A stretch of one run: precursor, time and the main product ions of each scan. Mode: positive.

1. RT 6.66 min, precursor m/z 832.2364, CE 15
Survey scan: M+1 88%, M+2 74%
355.0671,999
281.0503,909
221.0831,498
207.0318,278
341.0178,267
356.0692,258
832.2349,191
357.0667,176
326.9630,175
400.9857,150
429.0875,136
266.9973,127
147.0674,112
149.0423,100
342.0199,92
415.0321,91
147.0631,83
267.0037,69

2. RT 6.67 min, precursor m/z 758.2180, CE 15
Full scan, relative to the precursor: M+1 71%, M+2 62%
281.0500,999
341.0169,511
147.0661,286
282.0515,250
415.0355,241
184.0737,217
326.9661,206
221.0833,185
207.0308,144
429.0920,141
503.1041,138
355.0719,132
758.2195,129
342.0160,113
221.0894,106
149.0456,106
222.0836,94
283.0450,92

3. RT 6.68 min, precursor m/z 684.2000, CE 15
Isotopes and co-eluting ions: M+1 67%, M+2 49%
341.0175,999
429.0865,500
221.0836,449
266.9989,449
281.0525,332
207.0330,313
147.0655,308
343.0154,308
342.0174,293
355.0689,254
430.0911,252
684.2004,235
324.9839,169
400.9777,113
282.0490,108
431.0896,97
222.0857,94
208.0299,89

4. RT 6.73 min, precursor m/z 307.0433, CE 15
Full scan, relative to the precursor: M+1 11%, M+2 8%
248.3145,999
104.8998,532
290.1759,483
291.2101,420
179.1558,407
122.0711,380
152.0688,372
290.0249,331
303.7701,326
272.1692,319
299.7731,310
267.0008,282
297.3452,277
166.9492,271
252.2055,261
276.9403,250
262.1774,247
125.0140,244

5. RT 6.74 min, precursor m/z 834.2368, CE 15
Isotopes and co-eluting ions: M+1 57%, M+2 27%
355.0698,999
357.0687,705
281.0510,696
356.0674,669
266.9980,494
221.0842,493
282.0532,472
222.0859,303
416.0375,230
207.0306,222
283.0481,210
326.9643,153
358.0699,146
341.0158,135
209.0312,133
223.0816,129
148.0685,127
834.2265,123

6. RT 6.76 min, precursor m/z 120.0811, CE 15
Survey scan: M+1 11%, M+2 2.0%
103.0535,999

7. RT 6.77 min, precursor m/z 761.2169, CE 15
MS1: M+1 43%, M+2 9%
281.0518,999
343.0156,665
283.0482,498
221.0863,490
147.0650,386
342.0236,346
328.9645,322
282.0555,276
148.0647,265
342.0157,220
341.0166,207
223.0808,195
355.0682,183
432.0904,183
431.0829,178
344.0148,167
149.0443,152
207.0313,149

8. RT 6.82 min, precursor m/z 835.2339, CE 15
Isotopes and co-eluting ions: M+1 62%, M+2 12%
355.0681,999
266.9997,761
356.0676,596
221.0835,432
282.0486,420
357.0743,412
357.0638,378
417.0360,366
281.0540,344
184.0742,294
283.0469,266
281.0468,238
221.0904,233
207.0302,212
328.9623,200
341.0175,200
343.0075,183
359.0652,167

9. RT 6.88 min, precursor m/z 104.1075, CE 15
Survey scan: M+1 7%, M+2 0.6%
104.1077,999
104.3670,58
104.3180,45

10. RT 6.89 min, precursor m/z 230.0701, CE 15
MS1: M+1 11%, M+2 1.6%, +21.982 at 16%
168.0279,999
170.0797,420
131.0734,400
216.1104,289
160.1116,198
214.1448,190
203.0979,180
153.0255,170
149.1073,159

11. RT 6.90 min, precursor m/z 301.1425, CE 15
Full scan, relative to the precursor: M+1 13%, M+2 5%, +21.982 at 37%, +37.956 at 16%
212.2355,999
182.9580,172
212.1173,146
174.0516,143
251.0509,143
142.0756,139
174.0270,120
105.0021,119
129.1014,107
113.9562,104
105.0693,91
152.0656,91
170.0092,91
207.9952,87
286.1484,81
269.1078,78
270.9612,74
142.0534,71

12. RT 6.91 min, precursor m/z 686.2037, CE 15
342.0137,999
430.0900,747
207.0322,717
341.0211,652
343.0204,645
429.0807,624
342.0224,590
283.0475,576
431.0855,537
686.2073,519
281.0472,468
221.0864,425
266.9939,374
357.0669,366
343.0104,295
344.0188,279
222.0865,270
476.2007,266

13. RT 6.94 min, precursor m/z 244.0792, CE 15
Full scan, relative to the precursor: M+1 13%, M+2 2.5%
137.0047,999
174.7854,868
187.1082,841
216.0909,815
237.2896,789
157.0553,710
133.0531,683
171.1158,579
158.0979,526
200.1251,523
186.9671,500
207.0331,500
230.1166,445
147.0898,394
191.0011,368

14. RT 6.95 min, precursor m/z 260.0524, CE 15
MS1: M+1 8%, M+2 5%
205.1120,999
203.0853,825
231.1426,628
199.1539,592
179.9488,574
230.0966,537
246.1921,537
172.0721,481
246.1660,444
245.1336,407
252.0312,370
191.1077,314
231.1485,282
143.0853,278
210.2682,278
116.9906,259
144.0682,259
158.0443,259

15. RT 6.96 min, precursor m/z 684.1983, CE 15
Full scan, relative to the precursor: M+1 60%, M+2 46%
341.0184,999
429.0839,482
342.0175,465
221.0841,425
281.0500,390
355.0733,350
266.9973,294
207.0320,209
222.0863,200
147.0648,176
343.0195,155
684.2004,138
430.0928,131
357.0667,124
265.0179,115
324.9820,105
430.0849,86
207.0258,81

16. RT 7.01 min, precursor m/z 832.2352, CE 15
355.0686,999
281.0512,649
356.0715,320
266.9976,275
221.0848,274
282.0529,271
341.0180,257
832.2340,237
357.0665,162
147.0645,147
283.0475,114
326.9660,102
207.0327,90
829.6012,78
400.9869,75
503.0965,70
343.0195,61
489.0642,57

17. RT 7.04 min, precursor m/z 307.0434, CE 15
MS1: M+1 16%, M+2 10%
156.0754,999
149.0954,998
267.0009,998
246.1507,868
292.1164,868
134.0609,781
249.9913,673
242.1114,607
264.1794,607
253.1450,586
232.0833,564
266.2474,564
198.0920,542
156.0801,519
144.0418,499
180.0643,477
214.2445,477
250.9698,434

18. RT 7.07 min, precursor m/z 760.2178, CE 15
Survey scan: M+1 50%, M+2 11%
281.0505,999
282.0512,418
343.0141,366
341.0197,256
283.0511,253
184.0724,201
284.0522,201
221.0811,146
147.0645,140
430.0832,132
633.4327,131
223.0834,127
305.3784,127
355.0662,118
416.0418,118
215.9881,114
418.9275,112
505.0930,110

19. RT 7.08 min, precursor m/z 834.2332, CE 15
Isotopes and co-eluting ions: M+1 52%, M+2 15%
281.0510,999
355.0687,641
356.0721,602
357.0656,422
282.0528,416
356.0637,412
222.0837,314
223.0824,263
149.0455,243
207.0351,224
429.0791,215
355.0779,205
326.9636,203
549.9313,197
778.8158,191
358.0677,187
209.0299,173
487.6891,165

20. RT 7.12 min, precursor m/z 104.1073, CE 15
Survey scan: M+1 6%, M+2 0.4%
104.1069,999
104.0680,49
104.4294,29
104.3991,19

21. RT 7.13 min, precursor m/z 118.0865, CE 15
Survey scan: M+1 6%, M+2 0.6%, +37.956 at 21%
118.0859,999
110.4987,42
116.2782,38

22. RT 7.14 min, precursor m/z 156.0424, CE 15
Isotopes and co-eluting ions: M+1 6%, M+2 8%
150.9973,999
126.0472,894

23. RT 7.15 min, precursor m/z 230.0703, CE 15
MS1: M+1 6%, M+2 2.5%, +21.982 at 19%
189.1163,999
125.1153,837
166.0499,648
194.9562,648
146.0806,647
187.0761,567
216.0717,405

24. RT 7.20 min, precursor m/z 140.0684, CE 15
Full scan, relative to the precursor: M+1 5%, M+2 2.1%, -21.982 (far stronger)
136.0167,999
109.8609,706
116.0982,586
124.1375,586
110.8780,551
133.1265,482
113.0006,448
131.8560,411
121.1455,396
129.0673,396
122.1584,344
103.0922,293
137.9504,291

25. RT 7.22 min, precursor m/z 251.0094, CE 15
192.9797,999
190.9178,641
163.1815,626
145.1025,581
198.7741,537
142.0594,432
122.0279,388
112.0781,313
194.0990,313
205.8419,313
242.9794,313
215.0244,268
146.0703,238
108.0137,224
112.9240,224
140.0116,224
193.0228,224
193.9778,224

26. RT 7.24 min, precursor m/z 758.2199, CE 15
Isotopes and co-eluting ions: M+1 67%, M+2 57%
281.0511,999
341.0178,385
282.0500,365
221.0852,263
266.9970,172
207.0372,157
342.0158,135
758.2181,123
356.0678,114
326.9621,111
147.0628,110
355.0721,107
147.0674,105
208.0321,105
503.1024,101
222.0863,97
327.9674,96
758.2299,82

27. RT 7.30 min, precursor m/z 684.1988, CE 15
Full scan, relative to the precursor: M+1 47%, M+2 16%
341.0185,999
147.0658,366
281.0491,341
355.0682,302
342.0145,271
429.0906,225
221.0839,215
343.0154,205
324.9843,156
207.0345,148
429.0803,133
356.0731,124
680.5384,117
431.0915,112
431.0803,111
207.0288,104
684.2050,102
266.9970,92

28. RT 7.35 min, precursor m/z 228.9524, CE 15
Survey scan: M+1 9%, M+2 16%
117.0598,999
195.0796,681
108.0838,500
172.1710,409
109.9460,340

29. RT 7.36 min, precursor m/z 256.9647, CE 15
140.0664,999
214.9568,999
197.0405,961
174.0417,754
158.9264,716
204.1017,622
216.0540,584
144.1038,565
143.0436,509
231.0991,471
199.1478,434
215.0496,377
140.9140,358
172.9382,358
226.0802,358
137.9157,339
214.1152,339

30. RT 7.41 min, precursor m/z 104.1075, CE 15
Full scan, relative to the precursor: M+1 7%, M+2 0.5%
104.1072,999
104.3000,88

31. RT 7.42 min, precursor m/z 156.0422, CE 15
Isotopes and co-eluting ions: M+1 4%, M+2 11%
137.1303,999

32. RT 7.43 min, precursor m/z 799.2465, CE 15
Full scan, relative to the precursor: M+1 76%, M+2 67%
184.0684,999
606.4677,682
415.2511,666
105.0725,634
411.3259,634
713.3332,634
195.1038,619
698.2832,619
738.7075,619
296.2175,491
392.9893,491
602.1270,491
388.8661,476
486.5164,476
700.8162,476
790.8535,476
100.9481,444
491.9202,444

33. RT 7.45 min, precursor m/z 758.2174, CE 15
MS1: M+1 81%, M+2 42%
281.0506,999
341.0162,470
282.0512,397
355.0720,169
503.1089,167
283.0482,160
223.8162,122
221.0838,116
758.2173,105
415.0320,104
266.9980,88
207.0290,86
342.0208,85
184.0741,81
326.9682,77
429.0944,75
147.0646,74
416.0377,69

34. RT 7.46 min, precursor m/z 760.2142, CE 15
281.0503,999
282.0530,372
283.0467,347
342.0231,219
221.0831,195
207.0330,155
147.0657,152
223.0850,146
221.0890,143
503.1035,142
430.0899,127
760.2253,125
356.0711,120
326.9671,115
429.0893,112
266.9992,109
343.0176,106
504.1071,105

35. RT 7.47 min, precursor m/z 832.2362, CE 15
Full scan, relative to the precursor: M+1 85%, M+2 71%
281.0522,999
355.0679,878
221.0833,697
356.0718,489
355.0748,416
282.0493,301
357.0677,257
207.0330,257
341.0133,218
266.9960,168
268.0031,139
341.0228,129
147.0672,126
429.0963,119
283.0455,107
184.0739,102
832.2428,101
429.0837,100

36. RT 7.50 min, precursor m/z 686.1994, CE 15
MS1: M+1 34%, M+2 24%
341.0152,999
207.0314,703
342.0204,603
343.0102,412
266.9974,353
147.0678,337
431.0887,330
281.0482,252
430.0871,248
429.0988,246
401.9918,238
149.0439,234
355.0705,222
431.0788,206
355.0641,182
343.0269,177
303.8922,170
432.0769,164

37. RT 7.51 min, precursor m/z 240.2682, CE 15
240.2691,999
198.9757,964
125.0523,714
127.0644,697
103.0541,675
185.1137,659
125.1094,589
179.0815,572
203.2446,500
201.0682,464
196.1660,429
158.9773,406
196.0779,339
225.1350,339
102.9356,321
138.9569,304
214.9876,304
134.9229,268

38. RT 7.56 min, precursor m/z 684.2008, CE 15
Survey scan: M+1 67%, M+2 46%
341.0178,999
429.0875,462
221.0852,411
355.0707,349
266.9976,343
342.0158,248
207.0336,245
343.0172,236
281.0504,202
147.0676,87
356.0704,82
239.2965,81
149.0449,77
357.0630,75
400.9851,75
225.0416,73
430.0912,71
684.1947,71

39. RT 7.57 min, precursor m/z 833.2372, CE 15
355.0699,999
281.0512,517
266.9987,448
221.0844,414
282.0498,272
356.0704,262
341.0221,244
357.0640,204
415.0367,201
341.0124,182
416.0374,167
222.0844,127
207.0325,98
283.0517,97
147.0684,96
343.0222,90
833.2349,87
147.0623,86

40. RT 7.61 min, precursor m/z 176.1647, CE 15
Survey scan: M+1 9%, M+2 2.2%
120.9832,999
162.0875,561
122.0819,479
136.0243,409
115.0568,397
137.8775,356
103.0252,353
102.9564,329
109.0103,287
135.0134,287
145.0889,205
160.0694,205

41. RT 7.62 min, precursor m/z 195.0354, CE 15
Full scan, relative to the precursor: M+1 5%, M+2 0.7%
116.9669,999
148.1135,579
164.1046,579
148.0757,469
180.1651,358
114.9536,345
165.1675,333
182.0514,284
101.9565,234
152.1247,234
137.1097,222
109.0774,210
133.0748,173
166.1564,173

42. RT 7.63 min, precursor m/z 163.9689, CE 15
101.0108,999
120.0831,730
138.0365,691

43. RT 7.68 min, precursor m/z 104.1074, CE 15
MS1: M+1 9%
104.1069,999

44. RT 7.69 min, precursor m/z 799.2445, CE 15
631.8734,999
435.7499,818
551.4448,818
452.0162,781
652.6942,726
259.7730,708
432.5070,654
639.7994,654
698.5534,654
203.9260,618
299.3046,618
624.1693,618
602.8792,581
730.5723,563
266.9826,545
364.9070,545
596.7204,545
510.4131,527

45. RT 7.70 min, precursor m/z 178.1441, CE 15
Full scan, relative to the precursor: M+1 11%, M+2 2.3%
165.1416,999
166.1479,664
148.0760,389
120.9809,257
122.9858,190
109.0742,183
136.0215,174
122.9809,149
148.0713,142
135.0654,141
105.9560,133
151.1192,130
151.1260,96

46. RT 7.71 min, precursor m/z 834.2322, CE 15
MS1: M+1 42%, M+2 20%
355.0696,999
356.0666,976
281.0503,870
221.0839,724
341.0177,503
357.0633,434
223.0810,412
266.9958,356
358.0656,322
207.0323,316
342.0242,275
326.9695,264
282.0569,248
355.0621,247
283.0527,241
267.0053,236
415.0369,192
342.0091,185

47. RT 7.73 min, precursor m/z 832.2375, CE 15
355.0724,999
281.0511,939
355.0638,600
221.0836,540
356.0724,489
266.9976,450
341.0177,280
147.0656,238
357.0702,223
832.2474,183
429.0800,136
207.0353,130
415.0326,127
400.9824,119
326.9628,106
341.0104,102
430.0884,94
503.1118,92

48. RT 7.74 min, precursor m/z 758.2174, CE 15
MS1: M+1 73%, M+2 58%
281.0505,999
341.0163,542
147.0653,326
355.0682,309
221.0846,281
207.0310,256
282.0483,177
342.0177,135
266.9993,130
415.0393,127
503.1049,117
429.0894,108
326.9667,98
283.0479,96
504.1085,90
431.0859,76
505.0995,74
149.0429,71

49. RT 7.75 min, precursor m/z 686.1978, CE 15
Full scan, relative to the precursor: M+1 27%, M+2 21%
343.0134,999
341.0147,848
221.0836,795
342.0169,550
281.0456,434
357.0693,366
430.0829,298
283.0500,287
267.0000,274
429.0788,272
147.0656,269
222.0895,229
342.0263,206
282.0499,198
431.0968,191
355.0688,184
223.0802,183
402.9859,181

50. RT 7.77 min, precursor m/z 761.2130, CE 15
281.0515,999
147.0649,492
221.0824,459
282.0497,368
207.0337,353
355.0690,346
343.0152,336
283.0486,325
267.0014,300
284.0478,277
342.0109,257
341.0233,256
505.1047,235
416.0371,210
430.0814,200
145.0627,185
326.9820,180
343.0256,178

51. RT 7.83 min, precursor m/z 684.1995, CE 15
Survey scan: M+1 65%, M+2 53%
341.0190,999
281.0506,463
267.0002,391
429.0896,388
355.0702,366
342.0153,321
430.0860,262
207.0326,219
221.0813,180
343.0168,173
282.0531,157
356.0688,102
208.0325,95
431.0803,95
357.0638,94
684.2049,91
400.9850,87
147.0675,81

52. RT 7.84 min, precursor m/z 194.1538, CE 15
136.0474,999
148.0775,871
124.1105,845
104.0520,819
162.0951,819
156.9622,743
139.1233,589
116.9729,487
183.0760,487
136.1159,410
111.0115,384
123.0671,359

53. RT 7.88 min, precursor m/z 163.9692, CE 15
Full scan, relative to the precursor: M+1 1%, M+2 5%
142.0385,999
159.8574,779
119.0504,599
121.0883,420
120.1018,380
150.1166,320
127.0532,280

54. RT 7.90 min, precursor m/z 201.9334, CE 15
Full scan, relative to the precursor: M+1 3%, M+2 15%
163.9706,999
163.0640,500
154.0496,270
138.1269,250
161.9532,250
175.0924,250
164.1296,239
174.0960,219
132.0723,198
166.1346,198
170.0590,198
140.9513,156

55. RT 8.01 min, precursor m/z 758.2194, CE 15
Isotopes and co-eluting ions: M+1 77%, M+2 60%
281.0499,999
341.0166,444
282.0511,384
147.0663,247
429.0876,212
207.0314,202
355.0691,190
342.0199,170
503.1060,145
221.0858,145
326.9641,143
415.0383,129
343.0170,107
324.9861,70
758.2159,68
149.0478,66
207.0377,62
504.1046,61

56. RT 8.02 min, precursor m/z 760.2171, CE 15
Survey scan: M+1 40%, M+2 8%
281.0509,999
282.0484,724
341.0162,547
221.0845,536
147.0656,476
355.0682,332
760.2240,327
283.0497,314
327.9667,289
223.0774,286
342.0199,278
429.0844,253
430.0884,236
207.0335,221
343.0128,219
417.0356,210
431.0885,205
503.1050,198

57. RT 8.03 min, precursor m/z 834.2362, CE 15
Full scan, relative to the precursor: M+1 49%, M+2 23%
281.0496,999
355.0711,770
356.0712,724
221.0839,652
267.0001,605
357.0652,390
283.0486,385
268.0015,267
341.0215,233
400.9832,225
282.0480,221
281.0576,220
503.1047,218
282.0561,215
834.2335,211
342.0223,169
332.1849,162
222.0887,157

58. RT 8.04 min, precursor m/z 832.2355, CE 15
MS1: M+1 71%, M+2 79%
355.0690,999
221.0840,570
281.0518,566
266.9991,476
356.0703,418
326.9643,278
832.2450,233
342.0158,209
503.1059,184
341.0161,180
357.0654,164
282.0489,151
282.0556,139
147.0652,135
207.0307,131
283.0473,116
429.0843,108
504.1008,83

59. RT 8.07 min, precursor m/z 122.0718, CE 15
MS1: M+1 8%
102.0919,999

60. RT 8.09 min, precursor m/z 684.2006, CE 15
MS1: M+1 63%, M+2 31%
341.0178,999
207.0311,601
355.0688,422
221.0844,362
267.0000,273
431.0857,232
147.0643,229
429.0943,219
281.0495,214
342.0164,187
222.0828,153
268.9986,127
429.0832,126
684.2042,115
430.0893,110
400.9787,102
282.0527,94
343.0164,94

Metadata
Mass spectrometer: Waters SYNAPT G2-S
